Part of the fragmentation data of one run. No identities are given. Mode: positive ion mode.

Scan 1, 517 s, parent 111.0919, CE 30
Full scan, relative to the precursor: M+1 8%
70.0653 22
111.0919 100

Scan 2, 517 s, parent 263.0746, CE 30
142.1100 1
171.0775 2
181.0977 2
199.1089 5
200.9607 2
249.7820 1
263.0749 100

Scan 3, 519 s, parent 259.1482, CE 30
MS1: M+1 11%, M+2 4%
53.1231 81
86.5651 100
88.7011 98
102.3973 88
205.5579 94

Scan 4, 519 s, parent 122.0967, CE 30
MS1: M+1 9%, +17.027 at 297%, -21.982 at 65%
79.0545 1
122.0967 100

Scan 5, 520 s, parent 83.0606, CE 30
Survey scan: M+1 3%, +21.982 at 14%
56.0499 2
83.0605 100

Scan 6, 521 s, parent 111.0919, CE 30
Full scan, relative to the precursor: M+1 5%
70.0653 21
111.0920 100

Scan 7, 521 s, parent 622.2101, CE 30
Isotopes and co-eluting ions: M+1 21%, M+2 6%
86.0966 5
104.1072 28
221.0192 50
280.0929 100

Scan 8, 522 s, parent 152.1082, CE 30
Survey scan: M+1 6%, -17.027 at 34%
87.0635 12
88.0697 39
89.0760 34
105.0964 1
106.1027 8
107.0866 3
133.0692 1
134.0753 16
135.0816 100
152.1082 13

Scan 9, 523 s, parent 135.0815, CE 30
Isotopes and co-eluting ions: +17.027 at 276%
87.0634 4
88.0698 22
89.0538 2
89.0760 100
90.0601 6
107.0865 5
135.0816 42

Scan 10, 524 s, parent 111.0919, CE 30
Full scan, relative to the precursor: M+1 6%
70.0654 23
111.0920 100

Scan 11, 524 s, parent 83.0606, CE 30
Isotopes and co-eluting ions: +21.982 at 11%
56.0499 1
83.0606 100

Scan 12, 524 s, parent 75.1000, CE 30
75.0999 100

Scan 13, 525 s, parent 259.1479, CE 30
60.0812 2
61.0844 1
86.0966 5
87.0999 6
104.1072 69
105.1107 100
125.0002 11
126.0035 4
184.0740 5
185.0772 9

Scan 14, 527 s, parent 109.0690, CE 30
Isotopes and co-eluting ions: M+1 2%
63.0635 100
91.0583 16
109.0691 5

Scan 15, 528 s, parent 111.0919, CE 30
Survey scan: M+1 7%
70.0653 22
111.0919 100

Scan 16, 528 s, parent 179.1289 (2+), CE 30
70.0653 100
71.0688 2
84.0810 18
86.0966 16
129.1025 15
130.0867 18
147.1132 32
179.1291 4
183.1491 5
260.1971 6

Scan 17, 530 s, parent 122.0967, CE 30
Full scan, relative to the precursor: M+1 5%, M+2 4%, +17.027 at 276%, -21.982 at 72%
107.0734 1
122.0967 100

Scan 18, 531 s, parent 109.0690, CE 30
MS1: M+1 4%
60.8751 1
63.0635 100
65.7846 1
91.0586 14
109.0690 2

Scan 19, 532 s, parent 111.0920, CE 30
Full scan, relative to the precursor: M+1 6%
70.0654 21
111.0920 100

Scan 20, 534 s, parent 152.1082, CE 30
85.0508 2
86.0579 11
87.0630 44
88.0694 63
89.0760 35
105.0741 9
105.0959 1
106.0791 41
106.1025 9
107.0869 5
133.0683 2
134.0743 71
135.0578 2
135.0816 100
152.1077 14

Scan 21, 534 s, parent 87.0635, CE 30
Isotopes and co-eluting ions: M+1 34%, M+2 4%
53.0027 1
59.0687 50
70.0289 11
70.0654 6
87.0635 100

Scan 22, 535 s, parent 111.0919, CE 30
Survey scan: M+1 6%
70.0653 22
111.0919 100

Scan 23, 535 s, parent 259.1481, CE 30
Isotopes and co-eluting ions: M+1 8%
87.0998 6
104.1072 68
105.1105 100
115.0784 2
125.0000 12
126.0032 3
185.0779 9

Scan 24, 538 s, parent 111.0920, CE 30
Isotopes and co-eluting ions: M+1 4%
70.0654 23
111.0920 100

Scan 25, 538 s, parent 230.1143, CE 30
70.0653 100
116.0707 1
133.0611 9
213.0875 12
230.1142 30

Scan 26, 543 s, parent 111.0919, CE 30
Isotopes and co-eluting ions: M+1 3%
70.0653 22
111.0919 100

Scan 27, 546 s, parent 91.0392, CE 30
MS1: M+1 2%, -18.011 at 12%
61.0287 100

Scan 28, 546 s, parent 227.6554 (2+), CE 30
69.0701 10
70.0654 42
84.0811 7
86.0966 100
87.0999 3
98.0608 4
101.1077 2
116.0708 3
126.0556 5
129.1024 9
130.0867 4
141.0008 2
147.1133 11
171.1131 14
183.1503 2
195.1137 1
198.3527 2
244.1374 1
244.1664 42
245.1701 2
341.2194 35
342.2206 4

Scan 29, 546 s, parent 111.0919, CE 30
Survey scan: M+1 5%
70.0654 21
111.0920 100

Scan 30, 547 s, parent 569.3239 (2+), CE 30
86.0966 23
87.0555 22
181.0969 8
184.0722 24
195.0405 9
201.0988 10
212.0670 29
227.6555 16
229.0939 100
255.1462 21
272.1729 26
311.1360 11
328.1626 59
341.2198 13
454.3030 17
583.3579 58
584.3636 8
697.4010 61
698.4047 11
810.4848 75
811.4877 19
909.5543 23

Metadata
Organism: Homo sapiens
MS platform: Thermo Q Exactive Plus Orbitrap
Time: time point 17
Material: jejunum lumen supernatant
Method: HILIC, positive mode
This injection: factor: Time point 17
Study: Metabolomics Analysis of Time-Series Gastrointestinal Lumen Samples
